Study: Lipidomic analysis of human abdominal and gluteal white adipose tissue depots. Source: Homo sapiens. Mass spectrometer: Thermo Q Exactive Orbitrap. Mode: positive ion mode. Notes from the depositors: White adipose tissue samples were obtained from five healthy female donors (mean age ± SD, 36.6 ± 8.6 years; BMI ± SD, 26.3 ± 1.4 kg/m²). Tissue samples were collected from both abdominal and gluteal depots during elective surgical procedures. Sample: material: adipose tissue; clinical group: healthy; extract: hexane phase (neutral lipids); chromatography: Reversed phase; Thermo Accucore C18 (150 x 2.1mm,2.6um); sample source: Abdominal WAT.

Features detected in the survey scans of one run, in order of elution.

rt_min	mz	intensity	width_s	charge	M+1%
17.49	817.610	4.1e5	18	-	-
17.49	749.563	3.3e5	10	-	-
17.49	748.652	2.9e5	24	-	-
17.49	936.768	2.7e5	34	-	-
17.53	304.300	1.1e6	623	-	-
17.53	932.831	6.5e5	26	-	-
17.53	764.564	5.5e5	24	-	-
17.53	847.750	3.6e5	47	-	-
17.53	255.232	1.7e5	24	-	-
17.58	816.645	1.4e6	29	1	51
17.58	909.753	1.0e6	13	-	-
17.58	852.764	9.4e5	29	1	79
17.58	880.794	9.1e5	24	1	54
17.58	854.609	5.7e5	34	-	-
17.58	906.644	3.4e5	32	1	78
17.58	968.774	3.3e5	21	-	-
17.58	447.279	2.9e5	318	-	-
17.58	277.129	1.7e5	67	-	-
17.62	885.672	1.7e6	10	1	88
17.62	863.692	1.6e6	13	1	57
17.62	577.520	1.4e6	26	-	-
17.62	817.792	1.1e6	24	-	-
17.62	799.682	7.0e5	26	-	-
17.62	312.363	6.1e5	525	-	-
17.62	908.752	5.7e5	11	-	-
17.62	747.652	3.8e5	24	-	-
17.62	399.251	2.9e5	401	-	-
17.62	327.382	2.7e5	609	-	-
17.66	880.629	4.5e5	34	1	70
17.66	822.755	3.8e5	830	-	-
17.66	518.431	2.4e5	18	-	-
17.71	1130.318	1.0e6	10	1	59
17.71	923.711	7.8e5	31	-	-
17.71	1128.316	7.2e5	10	-	-
17.71	841.770	2.9e5	21	-	-
17.75	1129.316	8.7e5	10	-	-
17.75	842.791	7.0e5	21	1	71
17.75	773.665	4.9e5	26	-	-
17.75	354.286	2.8e5	571	-	-
17.75	531.409	2.1e5	21	-	-
17.75	328.082	1.6e5	26	-	-
17.79	913.769	8.4e5	26	-	-
17.79	825.700	3.7e5	24	-	-
17.79	699.257	2.9e5	53	-	-
17.79	774.734	2.7e5	21	-	-
17.79	332.332	2.7e5	42	-	-
17.79	403.233	2.6e5	305	-	-
17.84	897.694	1.4e6	13	1	83
17.84	861.640	5.6e5	13	-	-
17.84	551.504	4.3e5	37	-	-
17.84	696.651	2.0e5	34	-	-
17.84	878.736	1.8e5	13	-	-
17.88	895.852	3.8e5	18	-	-
17.88	913.667	3.7e5	11	-	-
17.88	305.304	3.0e5	449	-	-
17.88	453.396	2.9e5	32	-	-
17.88	283.191	2.3e5	42	-	-
17.88	343.132	2.2e5	39	-	-
17.93	967.699	6.1e5	24	1	73
17.93	566.889	3.4e5	45	-	-
17.93	251.201	3.3e5	462	-	-
17.93	891.708	3.2e5	18	-	-
17.93	371.163	3.0e5	39	-	-
17.93	507.442	2.6e5	16	-	-
17.93	479.410	2.6e5	16	-	-
17.93	380.338	2.3e5	32	-	-
17.97	634.877	2.6e5	26	-	-
17.97	509.458	2.5e5	11	-	-
17.97	647.460	2.2e5	37	-	-
18.01	799.624	1.8e6	18	1	51
18.01	825.639	1.4e6	18	1	58
18.01	747.592	9.0e5	16	1	52
18.01	946.841	8.6e5	37	1	59
18.01	776.752	8.4e5	13	1	65
18.01	949.727	8.1e5	26	1	62
18.01	939.742	8.1e5	21	1	63
18.01	837.687	6.2e5	24	-	-
18.01	481.426	4.6e5	13	-	-
18.01	885.694	3.6e5	26	-	-
18.01	353.269	1.8e5	26	-	-
18.01	625.237	1.7e5	21	-	-
18.01	515.893	1.7e5	19	-	-
18.01	724.612	1.7e5	29	-	-
18.06	880.740	1.4e6	26	1	64
18.06	872.760	1.3e6	19	1	27
18.06	413.267	9.6e5	32	1	26
18.06	430.915	8.2e5	47	-	-
18.06	750.736	3.9e5	11	-	-
18.06	294.939	3.7e5	45	-	-
18.06	436.343	3.3e5	37	-	-
18.06	868.627	3.2e5	29	-	-
18.06	451.231	3.0e5	50	-	-
18.06	923.846	2.9e5	37	-	-
18.06	335.126	2.4e5	11	-	-
18.06	965.700	2.2e5	16	-	-
18.06	301.141	2.1e5	24	-	-
18.06	340.358	2.0e5	19	-	-
18.06	556.861	2.0e5	13	-	-
18.06	406.281	1.9e5	21	-	-
18.10	906.757	8.4e5	39	1	58
18.10	868.652	6.0e5	37	-	-
18.10	352.898	4.0e5	24	-	-
18.10	447.905	3.2e5	32	-	-
18.10	343.296	3.0e5	55	-	-
18.10	851.790	2.3e5	24	-	-
18.10	384.208	2.3e5	34	-	-
18.10	650.684	2.3e5	11	-	-
18.10	277.129	1.5e5	18	-	-
18.15	913.726	1.3e6	16	1	63
18.15	910.749	1.0e6	16	1	57
18.15	949.790	1.0e6	37	1	48
18.15	945.831	9.7e5	32	-	-
18.15	858.719	8.7e5	16	1	69
18.15	923.712	8.5e5	13	1	79
18.15	851.654	6.4e5	24	1	55
18.15	941.693	6.3e5	21	1	62
18.15	420.886	3.5e5	29	-	-
18.15	877.668	3.4e5	18	-	-
18.15	488.873	2.5e5	37	-	-
18.15	314.147	2.2e5	19	-	-
18.15	624.848	1.5e5	21	-	-
18.19	802.767	7.9e5	26	1	53
18.19	271.227	2.1e5	1048	-	-
18.23	887.710	7.5e5	11	1	68
18.23	849.774	5.4e5	63	-	-
18.23	869.811	4.6e5	37	-	-
18.23	909.828	2.6e5	16	-	-
18.23	309.227	2.5e5	21	-	-
18.23	293.196	2.2e5	21	-	-
18.28	418.244	1.1e6	468	-	-
18.28	884.733	1.1e6	11	1	74
18.28	253.216	2.5e5	21	-	-
18.28	572.489	1.9e5	26	-	-
18.32	548.477	1.5e6	29	-	-
18.32	1068.350	1.5e6	10	-	-
18.32	1070.352	1.0e6	10	-	-
18.32	775.685	8.7e5	29	1	71
18.32	938.785	4.2e5	13	-	-
18.36	794.639	9.1e5	10	-	-
18.36	603.534	8.5e5	13	-	-
18.41	917.680	1.2e6	18	-	-
18.45	573.488	1.3e6	21	1	59
18.45	750.674	1.1e6	10	-	-
18.45	856.627	5.8e5	24	-	-
18.45	269.212	5.6e5	1064	-	-
18.50	263.237	5.1e5	26	-	-
18.54	970.787	8.6e5	24	-	-
18.58	793.810	1.5e6	24	-	-
18.58	545.458	1.3e6	24	1	44
18.58	793.614	1.2e6	10	-	-
18.58	793.423	6.3e5	21	-	-
18.58	849.661	3.5e5	18	-	-
18.63	761.604	1.3e6	13	-	-
18.63	599.503	1.0e6	21	-	-
18.63	604.581	1.0e6	10	-	-
18.67	944.769	1.1e6	10	-	-
18.67	551.503	7.3e5	21	-	-
18.76	452.323	7.1e5	540	-	-
18.76	728.516	4.9e5	34	-	-
18.80	969.718	1.7e6	13	1	72
18.80	879.744	1.2e6	13	-	-
18.80	926.812	1.0e6	18	-	-
18.80	628.551	6.2e5	23	-	-
18.80	684.491	4.6e5	23	-	-
18.84	951.738	9.0e5	18	1	75
18.84	474.307	4.5e5	47	-	-
18.84	948.849	4.1e5	21	-	-
18.84	261.222	4.0e5	21	-	-
18.84	327.382	3.9e5	39	-	-
18.84	447.279	3.7e5	39	-	-
18.84	286.238	2.9e5	29	-	-
18.89	853.732	1.5e6	16	1	83
18.89	638.574	4.5e5	47	-	-
18.89	570.459	4.3e5	47	-	-
18.89	776.713	4.1e5	29	-	-
18.89	419.247	3.7e5	31	-	-
18.89	584.527	2.6e5	23	-	-
18.93	871.873	1.1e6	23	-	-
18.93	871.645	8.9e5	16	-	-
18.93	597.487	5.9e5	23	-	-
18.93	850.784	5.5e5	31	-	-
18.93	960.685	5.4e5	21	-	-
18.93	332.331	4.7e5	23	-	-
18.93	624.238	3.1e5	23	-	-
18.97	873.694	1.4e6	13	-	-
18.97	806.787	9.4e5	23	-	-
18.97	724.685	5.6e5	23	-	-
18.97	354.285	4.1e5	34	-	-
18.97	299.258	2.5e5	18	-	-
19.02	535.473	6.8e5	18	-	-
19.02	563.506	6.6e5	10	-	-
19.02	526.433	4.6e5	50	-	-
19.02	533.458	4.3e5	21	-	-
19.02	273.168	2.3e5	29	-	-
19.06	853.669	1.6e6	18	1	63
19.06	801.643	1.3e6	16	1	53
19.06	832.823	1.2e6	13	-	-
19.06	750.698	7.8e5	18	1	53
19.06	507.442	6.8e5	23	-	-
19.06	279.159	6.1e5	31	-	-
